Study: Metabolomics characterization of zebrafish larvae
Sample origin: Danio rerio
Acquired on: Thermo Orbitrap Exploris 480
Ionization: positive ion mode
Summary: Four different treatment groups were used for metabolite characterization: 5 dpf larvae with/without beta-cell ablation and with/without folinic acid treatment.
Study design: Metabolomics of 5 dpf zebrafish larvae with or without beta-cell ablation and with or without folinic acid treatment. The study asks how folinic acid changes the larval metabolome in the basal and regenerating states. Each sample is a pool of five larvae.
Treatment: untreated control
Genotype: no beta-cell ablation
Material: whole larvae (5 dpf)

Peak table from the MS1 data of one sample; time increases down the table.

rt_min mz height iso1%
7.38 513.179 5.2e5 -
7.38 76.038 4.8e5 -
7.38 194.033 4.0e5 -
7.38 105.035 4.0e5 -
7.38 818.328 3.5e5 -
7.38 725.219 3.3e5 -
7.38 584.089 3.0e5 -
7.38 533.113 2.9e5 -
7.38 105.037 2.9e5 -
7.38 605.286 2.8e5 -
7.38 300.137 2.6e5 -
7.38 76.037 2.0e5 -
7.38 325.128 2.0e5 -
7.38 285.136 1.7e5 -
7.38 246.054 1.6e5 -
7.38 262.129 1.6e5 -
7.38 455.224 1.5e5 -
7.38 148.071 1.2e5 -
7.38 123.980 1.1e5 -
7.38 180.069 1.0e5 -
7.38 369.987 9.1e4 -
7.39 182.109 4.5e5 -
7.39 705.259 3.4e5 -
7.39 135.085 2.4e5 -
7.39 267.125 1.5e5 -
7.39 75.787 1.2e5 -
7.39 731.179 1.2e5 -
7.39 332.184 8.7e4 -
7.41 416.033 5.8e5 -
7.41 719.039 5.6e5 -
7.41 144.982 5.1e5 -
7.41 139.055 4.4e5 -
7.41 433.060 3.3e5 -
7.41 146.980 2.6e5 -
7.41 228.115 2.4e5 -
7.41 353.105 2.3e5 -
7.41 406.160 2.1e5 -
7.41 422.036 2.0e5 -
7.41 417.161 1.8e5 -
7.41 495.024 1.7e5 -
7.41 238.038 1.4e5 -
7.41 360.140 1.4e5 -
7.41 491.199 1.3e5 -
7.41 369.100 1.3e5 -
7.42 94.045 1.5e5 -
7.42 82.537 1.1e5 -
7.44 487.128 6.7e5 -
7.44 772.133 6.6e5 -
7.44 276.119 6.2e5 -
7.44 690.161 5.7e5 -
7.44 289.144 5.4e5 -
7.44 263.087 5.3e5 -
7.44 247.094 4.9e5 -
7.44 249.108 4.4e5 -
7.44 289.157 4.4e5 -
7.44 529.970 4.3e5 27
7.44 744.083 4.2e5 -
7.44 444.032 4.1e5 -
7.44 88.039 3.9e5 -
7.44 416.048 3.8e5 -
7.44 324.059 3.1e5 -
7.44 379.084 3.1e5 -
7.44 244.137 3.0e5 -
7.44 570.999 2.9e5 22
7.44 725.927 2.9e5 -
7.44 143.081 2.8e5 -
7.44 771.130 2.5e5 -
7.44 184.044 2.5e5 -
7.44 414.885 2.3e5 -
7.44 357.934 2.2e5 -
7.44 268.069 2.0e5 -
7.44 203.007 2.0e5 -
7.44 247.057 2.0e5 -
7.44 336.127 1.9e5 -
7.44 300.984 1.8e5 -
7.44 144.066 1.8e5 -
7.44 171.096 1.8e5 -
7.44 198.027 1.7e5 -
7.44 249.072 1.6e5 -
7.44 222.001 1.6e5 -
7.44 286.099 1.6e5 -
7.44 512.051 1.5e5 -
7.44 258.153 1.5e5 -
7.44 335.077 1.5e5 -
7.44 116.034 1.3e5 -
7.44 373.912 1.3e5 -
7.44 74.024 1.3e5 -
7.44 360.207 1.2e5 -
7.44 430.862 1.2e5 -
7.44 545.148 1.2e5 -
7.44 109.028 1.1e5 -
7.44 102.034 9.4e4 -
7.44 187.071 9.2e4 -
7.44 605.980 9.2e4 -
7.44 378.151 9.1e4 -
7.44 252.109 9.0e4 -
7.44 259.957 8.9e4 -
7.44 292.114 8.3e4 -
7.44 808.579 7.5e4 -
7.44 240.012 7.5e4 -
